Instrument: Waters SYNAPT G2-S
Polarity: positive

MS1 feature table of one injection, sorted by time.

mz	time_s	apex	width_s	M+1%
388.398	727	2.9e3	7	-
137.958	727	5.8e2	22	-
277.212	729	9.0e2	11	-
301.141	732	2.2e4	9	-
273.183	732	5.6e3	7	-
121.022	732	1.9e3	9	-
163.033	732	1.9e3	9	-
255.172	732	7.0e2	11	-
252.157	736	1.4e3	6	-
340.396	736	7.4e2	6	-
790.584	738	1.0e3	6	-
181.118	738	9.5e2	8	-
338.343	738	6.3e2	128	-
746.555	739	3.1e3	8	43
277.213	739	7.6e2	10	-
658.494	741	5.9e3	9	-
702.524	741	4.9e3	8	44
614.465	744	8.4e3	9	11
570.436	744	8.4e3	11	30
575.117	744	5.8e3	12	25
453.793	744	5.3e3	12	-
613.076	744	3.4e3	10	30
597.101	744	3.2e3	14	-
615.467	744	2.8e3	14	-
592.144	744	2.5e3	9	34
591.365	744	1.8e3	9	-
810.589	744	1.5e3	12	-
659.193	744	1.1e3	7	-
620.177	744	7.5e2	7	-
526.408	746	5.4e3	7	31
766.558	746	2.5e3	12	-
547.338	746	1.5e3	6	20
531.363	746	9.7e2	7	-
369.355	746	9.0e2	35	-
312.328	746	5.9e2	26	-
227.197	748	4.2e3	14	16
482.379	748	2.8e3	7	22
722.529	748	2.2e3	9	42
465.350	748	1.0e3	14	-
487.336	748	9.6e2	7	-
678.504	750	1.4e3	9	42
228.229	751	1.9e3	7	-
634.471	751	1.7e3	12	39
273.165	751	6.4e2	68	-
590.442	753	2.0e3	12	38
668.639	753	8.3e2	38	-
368.428	755	4.5e3	9	28
283.224	755	3.4e3	8	-
270.277	755	2.5e3	6	-
546.413	755	2.3e3	8	-
327.252	755	2.3e3	8	-
117.063	755	2.1e3	10	-
343.227	755	1.4e3	12	-
502.385	755	1.4e3	11	34
315.176	755	1.1e3	8	-
550.446	758	9.2e2	23	-
391.229	758	9.0e2	11	-
375.254	758	8.7e2	11	-
255.208	758	8.5e2	22	-
273.219	758	7.8e2	19	-
458.355	758	7.2e2	14	-
227.124	758	6.3e2	9	-
419.283	758	6.2e2	9	-
331.226	760	2.8e3	7	-
425.221	760	2.0e3	7	-
313.214	760	1.5e3	12	-
441.195	760	1.4e3	5	-
441.328	760	8.2e2	20	-
479.282	760	7.7e2	11	-
282.277	760	7.3e2	11	-
908.591	761	8.3e2	5	42
709.589	761	8.0e2	27	-
429.246	761	5.2e2	12	-
109.069	762	8.5e2	27	-
864.562	762	6.0e2	9	-
638.628	764	1.5e3	24	62
708.589	765	1.5e3	29	-
395.212	765	1.2e3	50	-
576.120	765	5.1e2	30	-
309.204	767	9.5e3	7	-
291.231	767	7.9e2	43	-
217.101	767	6.3e2	109	-
283.262	767	5.7e2	63	-
847.442	771	9.8e2	9	-
152.112	771	8.5e2	37	-
277.262	771	5.3e2	11	-
365.208	771	5.2e2	22	-
155.123	773	2.8e3	125	-
126.953	773	7.9e2	48	-
182.185	773	7.6e2	39	-
128.112	773	6.9e2	133	-
314.216	773	6.3e2	15	-
146.974	773	6.3e2	112	-
399.257	773	6.0e2	20	-
193.104	773	5.3e2	21	-
98.954	775	9.3e3	77	-
99.962	775	1.3e3	78	-
115.957	775	1.1e3	61	-
99.505	775	1.1e3	37	-
142.983	775	5.7e2	17	-
305.246	775	5.7e2	32	-
91.498	775	5.7e2	32	-
139.982	777	5.8e3	78	17
297.239	777	5.4e3	10	14
251.044	777	4.2e3	10	-
100.950	777	3.2e3	78	-
228.228	777	1.7e3	15	-
79.990	777	5.5e2	8	-
140.991	777	5.1e2	20	-
180.119	779	1.2e3	94	-
132.049	779	8.7e2	15	-
236.167	779	7.4e2	6	-
228.264	779	6.1e2	55	-
154.091	779	5.5e2	90	-
117.953	779	5.5e2	44	-
377.330	779	5.4e2	32	-
124.958	781	2.0e3	32	-
556.458	781	1.7e3	9	-
311.256	781	1.4e3	15	-
122.957	781	1.0e3	72	-
672.546	781	1.0e3	13	-
143.953	781	9.9e2	52	-
165.986	781	9.8e2	30	-
114.096	781	9.4e2	101	-
419.287	781	7.4e2	19	-
218.150	781	6.4e2	135	-
101.957	781	6.2e2	27	-
87.997	781	6.0e2	85	-
176.099	781	5.6e2	19	-
141.977	784	2.6e3	63	-
512.427	784	2.2e3	7	-
161.076	784	1.5e3	90	-
96.954	784	1.4e3	26	-
90.500	784	8.5e2	41	-
140.075	784	8.2e2	48	-
102.947	784	6.1e2	68	-
137.958	784	5.3e2	88	-
363.314	786	6.1e3	6	-
341.268	786	4.8e3	8	19
407.342	786	3.1e3	6	-
385.296	786	3.0e3	8	-
357.242	786	2.7e3	9	-
429.325	786	1.7e3	6	-
319.286	786	1.5e3	8	-
194.135	786	1.5e3	47	-
195.119	786	8.2e2	48	-
215.122	786	6.7e2	35	-
221.149	786	6.3e2	23	-
327.233	786	6.0e2	15	-
133.079	786	6.0e2	11	-
551.516	786	5.6e2	34	-
151.092	788	3.9e3	108	-
177.108	788	1.6e3	67	-
606.483	788	8.4e2	25	58
107.054	788	7.9e2	105	-
173.075	788	7.7e2	15	-
166.092	788	6.2e2	17	-
123.060	788	5.8e2	65	-
142.092	788	5.5e2	38	-
125.064	788	5.3e2	89	-
231.132	790	7.7e2	84	-
154.111	790	6.6e2	36	-
355.073	790	6.3e2	28	-
110.064	792	4.0e3	110	-
137.101	792	6.0e2	52	-
499.349	792	5.9e2	19	-
664.477	792	5.3e2	21	-
269.098	796	1.2e5	9	16
111.085	796	4.3e3	121	-
241.065	796	3.8e3	11	-
884.705	796	1.5e3	19	51
213.033	796	1.4e3	11	-
184.029	796	1.3e3	9	-
453.794	796	1.2e3	76	-
139.091	796	1.0e3	44	-
125.076	796	9.2e2	46	-
179.088	796	6.9e2	86	-
118.058	796	6.7e2	93	-
229.117	796	6.2e2	76	-
187.093	796	5.6e2	108	-
243.132	796	5.3e2	92	-
664.534	798	9.6e2	34	57
137.981	798	6.7e2	36	-
241.881	798	6.2e2	48	-
139.117	798	5.5e2	15	-
181.140	800	9.3e2	11	-
733.572	800	6.7e2	17	-
231.134	800	5.6e2	33	-
179.124	802	1.2e3	93	-
216.121	802	8.4e2	23	-
233.148	802	6.4e2	36	-
170.091	802	5.9e2	114	-
164.112	802	5.7e2	23	-
612.522	802	5.4e2	17	-
196.151	802	5.3e2	50	-
441.306	804	2.7e3	85	-
103.948	804	1.4e3	123	-
730.593	804	1.1e3	11	-
220.152	804	6.4e2	48	-
311.256	806	6.7e3	11	18
